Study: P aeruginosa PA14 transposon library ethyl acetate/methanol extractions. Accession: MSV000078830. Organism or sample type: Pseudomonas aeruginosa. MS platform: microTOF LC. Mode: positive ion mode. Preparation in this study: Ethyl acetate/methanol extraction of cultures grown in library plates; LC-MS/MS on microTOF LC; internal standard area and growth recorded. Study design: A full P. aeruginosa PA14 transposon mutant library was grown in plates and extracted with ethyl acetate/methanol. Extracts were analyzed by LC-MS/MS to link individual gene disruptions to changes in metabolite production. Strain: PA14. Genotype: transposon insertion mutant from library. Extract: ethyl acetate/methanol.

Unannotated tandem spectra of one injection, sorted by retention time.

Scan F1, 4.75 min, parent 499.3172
353.2315;100
329.1605;47
183.1011;45
357.1892;25
354.2402;20
211.1381;12
285.2175;12
330.1707;12
193.1145;12
70.0705;12
355.2306;10
231.1407;10
149.0354;8
187.0554;8
379.1687;8
233.1900;8
358.1912;7
202.1196;7

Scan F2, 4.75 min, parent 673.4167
381.2648;100
315.1131;42
527.3229;42
503.2507;36
211.1346;24
382.2695;21
333.1175;16
316.1168;15
505.5376;11
375.1948;11
191.1530;10
529.3157;10
357.1916;10
121.0861;10
166.0550;9
153.1288;9
367.1998;9
314.2241;8

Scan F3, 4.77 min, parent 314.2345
159.0714;100
172.0794;91
158.0632;38
175.0658;37
188.0739;32
160.0756;23
296.2025;19
186.0903;19
176.0731;19
198.0942;19
146.0612;16
162.0584;16
216.1083;14
184.0793;14
183.0722;13
174.0604;11
202.0901;10
212.1091;10

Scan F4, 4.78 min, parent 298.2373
159.0722;100
172.0785;59
184.0775;25
210.0956;23
185.0829;19
296.2027;18
173.0853;14
160.0783;13
198.0944;13
158.0611;11
186.0853;10
187.0908;9
145.0579;8
168.0817;8
177.0460;7
188.0918;7
117.0590;7
174.0858;6

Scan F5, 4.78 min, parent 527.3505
357.1923;100
211.1383;73
381.2676;63
358.2006;35
187.0593;34
169.0500;24
258.2214;20
382.2654;20
361.1902;17
274.1629;17
299.2186;15
366.0888;13
209.1116;12
154.1443;11
383.1134;11
435.2708;11
524.4633;8

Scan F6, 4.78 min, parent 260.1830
175.0692;100
147.0725;25
202.1285;18
188.0720;16
162.0579;16
187.0593;15
176.0702;14
258.1575;13
159.0628;10

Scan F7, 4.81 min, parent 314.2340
159.0715;100
175.0661;72
188.0749;54
172.0788;47
312.2383;37
184.0780;31
158.0636;28
189.0783;25
160.0770;23
146.0625;22
173.0867;18
186.0948;17
199.1016;15
174.0610;14
176.0695;14
198.0936;13
202.0885;13
162.0610;12

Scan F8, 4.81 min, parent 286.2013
186.0593;100
175.0674;47
188.0747;18
146.0631;13
187.0626;10
200.0746;8
176.0732;8
201.0822;7
147.0734;7
202.0896;7
189.0809;6
174.0580;5
159.0702;3
132.0484;2
185.0868;2
162.0629;1
198.0983;1
215.0912;1

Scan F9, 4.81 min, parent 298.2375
159.0709;100
172.0795;82
184.0799;81
185.0878;45
296.2020;24
186.0961;21
198.0999;19
199.0966;17
173.0800;11
175.0703;11
183.0756;10
211.1129;9
168.0843;8
210.0918;7
212.1093;6
160.0755;6
225.1180;5
224.1111;5

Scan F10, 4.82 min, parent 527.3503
381.2646;100
357.1939;64
211.1366;47
358.1861;19
524.2190;16
113.0664;12
201.0520;12
111.0019;11
203.0272;11
239.0576;10
303.2353;10
169.0421;9
382.2854;9
187.0511;9
172.0806;8
286.1339;8
465.1590;7

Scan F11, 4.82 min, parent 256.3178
186.0595;100
130.1654;87
185.0860;61
193.1857;55
238.2206;55

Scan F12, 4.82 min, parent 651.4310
153.1311;100
171.1418;46
135.1224;21
189.1516;15
201.0759;10
111.1228;8
171.0703;6
172.1475;6
239.0959;6
97.0705;5
111.0489;5
185.0409;5
275.1271;4
345.2110;4
147.0657;4
293.1283;4
151.0423;4
190.1588;4

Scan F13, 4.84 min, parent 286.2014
186.0596;100
175.0668;31
188.0730;17
146.0634;11
187.0637;10
174.0623;8
147.0713;6
202.0901;5
200.0751;5
201.0773;4
189.0821;3
176.0736;2
214.0899;2
184.0779;2
159.0687;2
203.0948;1
216.1114;1

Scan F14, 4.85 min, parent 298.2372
172.0795;100
159.0702;94
184.0802;79
185.0858;35
173.0860;25
186.0945;24
296.2009;22
168.0880;19
198.0972;13
212.1095;12
199.1024;10
183.0711;9
210.0935;9
200.1043;6
253.2478;6
211.1081;6
169.0837;5
154.0657;5

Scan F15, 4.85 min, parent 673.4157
381.2635;100
315.1111;48
503.2473;47
527.3262;34
333.1185;28
211.1328;26
382.2689;17
316.1154;13
169.0473;10
504.2527;9
528.3345;8
212.1338;6
537.2271;6
301.1413;6
357.1946;5
159.0665;5
239.1268;5
240.0346;5

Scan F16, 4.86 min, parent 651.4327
153.1318;100
171.1434;77
135.1227;21
275.1189;9
154.1331;9
239.0966;8
189.1506;8
147.0694;6
172.1475;6
171.0686;6
293.1281;6
257.1035;5
213.0854;5
153.0609;4
201.0784;4
111.0507;4
85.0346;4
129.0593;4

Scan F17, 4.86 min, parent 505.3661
153.1313;100
135.1210;51
171.1414;51
172.1443;16
154.1369;12
111.0887;9
97.0706;8
87.0804;7
109.1016;7
95.0901;6
94.0796;5
81.0674;5
313.1163;5
69.0765;5
283.0908;4
415.2204;4
107.1015;4
263.1831;4

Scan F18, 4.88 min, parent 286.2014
186.0586;100
175.0671;46
188.0744;18
146.0638;16
202.0904;12
200.0758;11
187.0649;11
174.0597;9
189.0798;7
201.0823;5
176.0725;5
147.0689;4
158.0628;3
216.1064;2
228.1078;2
199.0682;2
230.1204;2
162.0576;1

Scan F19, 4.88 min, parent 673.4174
381.2650;100
315.1078;91
527.3212;48
503.2501;21
211.1362;19
316.1144;18
382.2645;17
333.1119;14
171.0701;12
504.2430;12
528.3273;9
357.1962;9
317.1178;8
129.0622;6
383.2599;6
370.1620;5
497.2309;5
227.0404;5

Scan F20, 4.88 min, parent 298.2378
184.0782;100
172.0784;99
159.0714;85
185.0848;69
296.2073;39
198.0976;29
186.0921;22
211.0977;21
173.0874;20
210.0961;17
168.0876;16
199.0989;7
145.0549;7
183.0730;6
158.0658;6
200.1069;5
256.1806;5
160.0834;5

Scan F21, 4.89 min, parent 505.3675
153.1306;100
135.1192;33
171.1390;26
97.0641;17
433.1992;12
154.1346;10
107.0899;8
161.1256;8
85.0285;7
81.0730;7
189.1465;6
111.1294;6
155.1353;6
172.1390;5
98.0715;5
435.2714;5
111.0756;5
491.1235;4

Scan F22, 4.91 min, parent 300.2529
298.2210;100
159.0714;43
172.0805;34
184.0795;30
185.0846;26
186.0934;8
198.0956;7
173.0835;7
160.0761;7
168.0835;4
200.1130;2
187.1005;2
158.0625;2
175.0627;2
214.1226;1
177.0409;1
212.1145;1
289.0307;1

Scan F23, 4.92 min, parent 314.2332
312.2331;100
175.0663;99
188.0723;98
159.0714;62
146.0634;56
162.0570;32
174.0552;30
147.0722;28
186.0656;22
184.0789;21
172.0784;18
176.0698;16
202.0798;14
189.0792;13
198.0968;12
200.1041;9
214.1218;9
272.2038;9

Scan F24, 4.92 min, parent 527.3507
211.1343;100
381.2656;92
357.1877;89
382.2684;38
358.1877;16
258.1399;11
187.0568;11
359.1826;11
525.3203;11
169.0503;10
221.0298;10
302.1593;10
137.1359;9
227.8962;9
213.1409;8
245.1073;8
270.1988;8
453.3019;8

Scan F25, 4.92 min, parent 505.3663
153.1310;100
135.1211;26
171.1412;22
154.1335;9
95.0903;8
97.0686;7
125.0959;4
433.1949;4
323.2580;4
111.1190;3
367.6646;3
199.1763;3
189.1585;3
265.0577;3
107.0881;3
451.2278;3
134.9649;2
379.1940;2

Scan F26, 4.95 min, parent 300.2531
298.2211;100
172.0815;47
184.0797;46
159.0716;45
185.0859;32
186.0956;8
160.0741;8
198.0958;7
173.0848;6
168.0858;5
187.0929;3
212.1089;3
200.1038;2
145.0565;2
188.0948;2
130.0681;2
214.1308;2
169.0939;2

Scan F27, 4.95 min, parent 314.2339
312.2343;100
175.0668;91
159.0718;58
188.0742;51
172.0796;37
174.0601;36
146.0642;26
189.0804;19
186.0651;18
176.0717;14
202.0916;12
198.0945;12
160.0758;11
147.0694;10
184.0823;10
200.1011;10
162.0592;8
173.0887;7

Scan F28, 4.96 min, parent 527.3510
381.2641;100
357.1881;74
211.1331;63
358.1964;20
187.0629;19
382.2710;11
525.3050;11
183.1051;8
161.1226;8
204.0089;8
210.0899;8
167.1328;7
188.0634;7
311.1221;7
333.2123;7
388.1960;7
395.1723;7
423.2924;6

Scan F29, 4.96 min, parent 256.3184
186.0599;100
172.0803;95

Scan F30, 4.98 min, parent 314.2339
312.2329;100
175.0657;96
159.0703;83
172.0793;64
188.0728;64
146.0634;30
198.0944;26
186.0862;25
160.0757;24
147.0701;19
174.0566;16
200.1111;15
158.0605;13
176.0724;12
162.0572;12
184.0811;11
185.0849;11
173.0808;10

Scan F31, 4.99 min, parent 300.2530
298.2198;100
172.0785;37
184.0790;34
159.0705;33
185.0848;26
186.0923;8
198.0960;5
214.1212;4
160.0777;3
168.0852;3
169.0855;2
173.0884;2
242.1617;2
200.1126;2
212.1088;1
174.0882;1
175.0669;1
238.7713;1

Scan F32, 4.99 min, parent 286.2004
186.0587;100
175.0648;43
146.0635;21
188.0737;19
200.0758;12
202.0883;11
147.0722;8
174.0629;5
189.0744;5
162.0544;5
187.0666;4
198.0978;4
268.8796;3
144.0814;3
178.1364;3
177.0633;3
159.0699;3
214.0671;3

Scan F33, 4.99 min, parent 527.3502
381.2620;100
357.1935;78
211.1322;50
382.2638;24
187.0593;14
379.2643;13
358.2013;12
271.1946;9
169.0500;8
300.2891;8
305.1245;8
329.1438;8
409.1694;8
492.5648;8
202.0923;7
153.1330;7
313.1415;6
349.1534;6

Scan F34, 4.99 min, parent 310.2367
172.0798;100
159.0704;76
184.0758;57
198.0938;28
160.0755;28
186.0934;22
245.1068;21
200.1039;19
146.0621;19
168.0785;15
183.0705;15
187.0681;15
276.8716;15
196.0831;14
188.0763;14
158.0626;13
185.0848;13
212.0663;12

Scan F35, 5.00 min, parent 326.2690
324.2375;100
172.0812;90
159.0714;76
198.0935;42
173.0858;39
200.1064;32
184.0799;31
186.0981;26
190.0390;26
146.0350;22
199.0992;22
185.0839;18
245.1068;16
70.0651;14
120.0502;13
242.1617;12
158.0546;12
226.1190;12

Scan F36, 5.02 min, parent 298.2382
184.0790;100
185.0874;52
159.0708;50
172.0802;43
186.0930;20
198.0931;10
173.0862;9
168.0843;9
160.0775;5
158.0627;5
214.1275;4
182.0973;2
212.1175;2
199.1043;2
228.1499;2
226.1340;2
187.0975;2
200.1140;2

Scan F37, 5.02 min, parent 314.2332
188.0754;100
175.0674;87
159.0709;67
172.0753;53
312.2334;52
146.0632;46
198.0978;39
174.0581;37
184.0811;37
189.0767;30
162.0580;28
185.0851;18
227.1004;18
186.0752;16
212.1120;15
203.1045;15
245.1143;14
199.1061;13

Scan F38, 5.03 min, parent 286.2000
186.0580;100
175.0668;53
188.0688;26
146.0628;21
147.0719;11
187.0629;8
189.0760;6
174.0652;6
201.0845;6
176.0751;6
202.0903;5
160.0668;5
230.0352;5
172.0753;4
132.0482;4
161.0418;4
148.0721;4
184.0811;4

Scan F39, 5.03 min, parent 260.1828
175.0659;100
147.0742;94
258.1474;93
188.0722;92
159.0809;47
172.0887;41
146.0623;39
176.0737;39
258.3138;39
144.0509;23
236.9135;23
186.0582;22
202.0924;22

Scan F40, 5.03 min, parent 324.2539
198.0949;100
172.0763;81
159.0711;70
184.0778;60
173.0844;38
183.0706;26
199.1034;26
160.0768;25
185.0829;24
210.1160;18
168.0901;17
224.1107;17
214.1255;15
212.1132;14
200.1071;13
225.1234;12
90.0432;11
196.1738;10

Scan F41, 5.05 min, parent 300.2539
159.0720;100
298.2205;87
172.0797;65
184.0788;36
185.0866;26
173.0867;18
186.0937;15
160.0765;9
168.0853;5
214.1283;4
174.0918;3
198.0943;3
145.0531;3
200.1096;2

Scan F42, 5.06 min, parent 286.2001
175.0665;100
186.0576;99
146.0632;43
188.0719;42
187.0629;20
202.0882;20
189.0826;16
174.0570;13
176.0779;13
201.0761;11
147.0747;10
200.0660;10
172.0823;9
198.0894;8
129.0696;7
214.0880;7
132.0484;7
192.0710;7

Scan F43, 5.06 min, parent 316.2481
314.2162;100
159.0708;46
175.0671;44
188.0747;35
176.0735;20
162.0587;15
172.0786;12
298.2225;7
144.0435;6
186.0885;6
227.1026;6
146.0686;5
147.0657;5
191.0564;4
278.1997;4
200.1084;4
145.0521;4
201.0791;4

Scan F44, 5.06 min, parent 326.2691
324.2364;100
172.0793;92
159.0707;50
198.0951;39
173.0828;33
185.0869;29
184.0786;29
186.0941;24
160.0751;23
199.1011;22
183.0709;17
200.1121;17
158.0630;13
190.0338;10
175.0611;7
196.0759;6
120.0505;6
165.1611;5

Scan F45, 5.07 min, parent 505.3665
153.1315;100
171.1422;40
135.1200;27
172.1420;9
81.0731;6
107.0890;6
154.1345;5
97.0689;4
136.1208;4
71.0509;4
109.1095;4
115.0815;3
500.9768;3
87.0803;3
93.0777;3
69.0697;2
95.0838;2
99.0842;2

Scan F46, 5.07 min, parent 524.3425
211.1366;100
381.2666;86
357.1922;60
349.1542;11
187.0534;11
135.1205;11
245.0376;11
431.9005;10
382.2756;9
169.0504;8
229.1104;8
155.1355;7
281.1419;7
290.1699;7
172.1475;6
463.1813;6
109.1095;6
410.2025;6

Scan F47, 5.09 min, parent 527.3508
381.2666;100
357.1945;85
211.1339;82
358.1942;24
212.1379;20
382.2633;17
187.0615;13
169.0491;10
433.0541;6
287.1232;5
305.1255;5
185.0168;5
229.1549;4
136.9197;4
381.1458;4
322.1935;4
360.0898;4
454.6879;4

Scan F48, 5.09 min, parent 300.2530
298.2226;100
159.0724;64
172.0787;56
184.0800;39
185.0857;34
173.0855;27
186.0969;13
285.1752;7
242.1625;6
183.0711;6
214.1195;6
199.0892;5
158.0791;5
187.0972;5
157.0869;4
160.0649;4
215.1187;4
256.2389;4

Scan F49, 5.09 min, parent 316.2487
314.2173;100
159.0708;74
162.0615;43
175.0650;34
186.0957;31
298.2192;24
188.0789;23
172.0828;21
173.0856;14
160.0739;13
200.1120;13
198.0923;12
146.0620;11
177.0775;11
202.0905;11
184.0720;10
147.0710;10
158.0603;8

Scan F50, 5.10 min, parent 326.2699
324.2355;100
172.0790;84
198.0954;32
159.0699;29
173.0852;26
199.0981;20
183.0715;13
184.0831;11
160.0752;11
185.0909;11
186.0849;10
200.1154;9
170.0690;5
162.0630;4
225.1184;4
182.0942;4
212.1075;4
240.1406;3

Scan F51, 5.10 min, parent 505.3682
153.1317;100
171.1429;51
135.1201;26
154.1345;15
97.0709;7
172.1464;6
109.1081;4
111.0954;4
83.0895;4
115.0764;4
107.0899;3
136.1253;3
81.0732;2
154.0751;2
108.0932;2
221.1533;2
199.1676;2
445.9630;2

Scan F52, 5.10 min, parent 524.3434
357.1941;100
211.1340;96
381.2711;89
281.1528;27
153.1332;26
331.1363;24
169.0505;18
311.1117;14
171.1487;14
177.0052;12
126.1392;10
263.1210;10
522.3448;10
373.2351;10
212.1559;10
415.2534;9
203.0219;9
349.1545;9

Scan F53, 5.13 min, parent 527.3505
211.1363;100
381.2646;91
357.1942;84
382.2631;36
187.0615;14
169.0486;14
358.1985;11
245.1131;8
270.0936;8
411.2164;7
212.1352;6
198.9422;6
250.1625;6
362.8884;6
444.6974;6
525.4072;6
216.1009;6
247.1871;6

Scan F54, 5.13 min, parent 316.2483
314.2151;100
159.0712;93
175.0663;39
186.0956;37
172.0786;27
188.0763;26
298.2175;23
162.0605;17
160.0739;15
200.1093;12
173.0908;11
174.0556;9
158.0644;8
245.1149;7
146.0592;7
176.0718;6
187.0947;6
194.1167;6

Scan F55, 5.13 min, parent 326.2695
324.2342;100
172.0795;83
198.0958;38
159.0705;26
184.0804;26
173.0861;24
160.0739;16
199.1016;15
186.0940;11
214.1282;10
185.0845;9
225.1138;8
211.1069;7
146.0699;6
256.1731;5
252.1425;5
196.9333;5
296.1941;5

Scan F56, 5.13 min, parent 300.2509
298.2255;100
159.0735;53
172.0770;52
146.0622;28
184.0835;21
173.0768;18
228.1461;18
175.0700;15
102.0563;13
185.0856;13
186.0527;12
130.0706;11
198.1069;11
161.0741;10
162.0950;10
170.0959;10
188.0634;9
214.1656;9

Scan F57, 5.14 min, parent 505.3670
153.1313;100
171.1407;43
135.1203;24
83.0883;12
111.1235;7
95.0908;6
172.1446;5
93.0743;5
109.1098;5
154.1378;4
107.0922;4
136.1208;3
129.1349;3
97.0673;2
198.0800;2
417.8672;2
299.1967;2
112.1140;2

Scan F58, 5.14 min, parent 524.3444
381.2641;100
211.1348;49
357.1878;36
171.1451;32
153.1322;21
245.1069;10
382.2656;8
95.0898;7
319.1726;6
124.9960;6
154.1365;6
282.1255;6
447.2146;6
135.1351;5
409.1750;5
228.1076;5
433.2596;5
212.9267;5

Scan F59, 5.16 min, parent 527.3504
357.1928;100
381.2647;80
211.1349;68
382.2737;16
169.0501;13
212.1348;12
187.0634;8
358.1959;7
319.1334;5
229.1447;5
305.1246;4
410.1759;4
188.0633;4
363.2527;3
220.1017;3
95.0960;3
314.1200;3
203.0177;3

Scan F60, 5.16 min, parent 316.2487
314.2152;100
159.0710;67
162.0578;50
172.0807;44
175.0661;31
186.0879;28
160.0761;22
176.0746;16
146.0634;16
298.2219;14
144.0432;12
202.0896;11
174.0640;8
147.0679;7
123.9861;6
173.0837;6
299.2228;6
92.0502;6

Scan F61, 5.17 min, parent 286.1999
175.0676;100
186.0598;90
176.0683;39
146.0641;23
188.0782;15
147.0756;14
187.0643;13
189.0875;9
202.0886;9
284.2102;8
174.0593;8
201.0741;8
132.0555;7
133.0536;7
255.1271;7
158.0626;6
184.0810;6
159.0820;6

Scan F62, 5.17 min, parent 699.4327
315.1083;100
555.3534;55
409.2860;45
333.1154;33
407.2825;32
503.2597;29
379.1767;26
553.3334;23
129.0621;22
120.0852;22
73.0683;18
222.1207;17
395.3243;16
408.2709;16
200.1848;16
538.2078;16
316.1024;15
321.0950;14

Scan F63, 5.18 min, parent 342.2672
159.0693;100
340.2362;41
172.0803;40
160.0811;37
184.0788;33
324.2345;32
200.1193;28
188.0808;26
162.0544;18
228.1403;17
173.0892;17
197.0854;17
146.0622;16
325.2386;16
198.0946;15
183.0896;14
186.0627;14
242.1201;14

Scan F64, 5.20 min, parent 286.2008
186.0591;100
175.0656;64
188.0753;32
159.0743;20
146.0672;19
132.0484;14
189.0791;14
200.0750;12
202.0969;11
161.0501;9
171.0703;9
255.1072;9
120.0435;8
198.0983;8
170.0630;8
284.3359;8
174.1774;8
184.0727;7

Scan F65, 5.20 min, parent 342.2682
172.0798;100
159.0695;96
340.2269;86
158.0629;82
184.0794;71
324.2330;64
162.0628;59
175.0673;53
196.0758;50
200.1074;43
173.0877;39
244.1292;36
188.0724;33
214.1201;29
216.1387;29
254.1612;29
95.0527;27
160.0842;26

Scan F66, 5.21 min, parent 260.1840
175.0667;100
146.0625;40
135.0686;25
161.0824;24
173.0854;23
186.0672;23
130.0927;21
162.0547;21
119.0663;20
160.0647;20
172.1073;18
147.0657;17
171.0620;16
245.0974;14
159.0743;13

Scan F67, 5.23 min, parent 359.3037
153.1300;100
135.1221;45
93.0739;31
95.0860;24
171.1346;18
107.0891;17
108.0931;11
97.0670;10
69.0711;7
73.0357;6
101.0672;6
115.0814;5
110.1037;5
111.0854;5
281.3342;5
154.1446;4
83.0884;4
136.1208;4

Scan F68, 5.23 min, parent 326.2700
172.0794;100
324.2349;39
159.0698;23
173.0851;16
198.0976;16
185.0800;10
186.0995;10
184.0835;9
160.0697;9
210.0935;7
199.0953;6
202.0873;6
125.1459;4
201.1106;4
190.0356;4
188.0724;3
225.1141;3
129.0840;3

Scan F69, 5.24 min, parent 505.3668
153.1320;100
171.1427;39
135.1214;33
154.1363;5
107.0892;4
172.1409;4
111.1192;4
97.0667;4
95.0896;3
81.0731;3
136.1248;2
115.0799;2
87.0848;2
125.1387;2
93.0731;1
109.1000;1
79.0598;1
85.0356;1

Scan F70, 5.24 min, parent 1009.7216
171.1430;100
153.1317;69
189.1536;28
359.2833;19
341.2741;13
293.1284;11
135.1202;10
172.1455;10
239.0964;8
275.1171;6
154.1359;6
190.1567;5
153.0578;3
257.1102;3
360.2898;3
129.0604;3
147.0686;3
342.2795;3

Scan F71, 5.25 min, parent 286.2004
186.0607;100
175.0678;43
188.0739;36
201.0836;21
189.0846;20
146.0608;18
174.0727;15
200.0729;13
184.0813;11
202.1017;11
272.1407;11
147.0734;10
185.1466;10
187.0628;10
169.0669;10
216.1106;10
198.0937;9
223.8343;9

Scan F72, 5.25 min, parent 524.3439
381.2665;100
211.1353;74
357.1921;53
153.1310;37
135.1192;19
171.1408;17
227.0987;13
111.1227;10
358.2004;10
382.2698;10
187.0612;9
169.0475;9
212.1345;9
358.9290;7
245.0375;7
331.1437;7
71.0503;6
98.9763;6

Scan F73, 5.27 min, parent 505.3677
153.1309;100
171.1412;36
135.1229;26
154.1340;13
95.0892;5
69.0740;4
111.1111;4
93.0763;4
172.1457;4
189.1466;3
107.0915;3
115.0791;3
100.0253;2
155.1379;2
97.0685;2
116.0543;2
112.1154;2
190.0090;2

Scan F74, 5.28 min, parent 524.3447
357.1912;100
381.2596;91
211.1360;79
153.1358;18
187.0661;15
433.2571;15
247.0269;9
172.1490;8
171.1459;8
401.0867;8
85.0343;7
189.1577;7
221.0296;7
329.1466;7
185.1030;7
290.1694;7
341.2659;7
391.1783;7
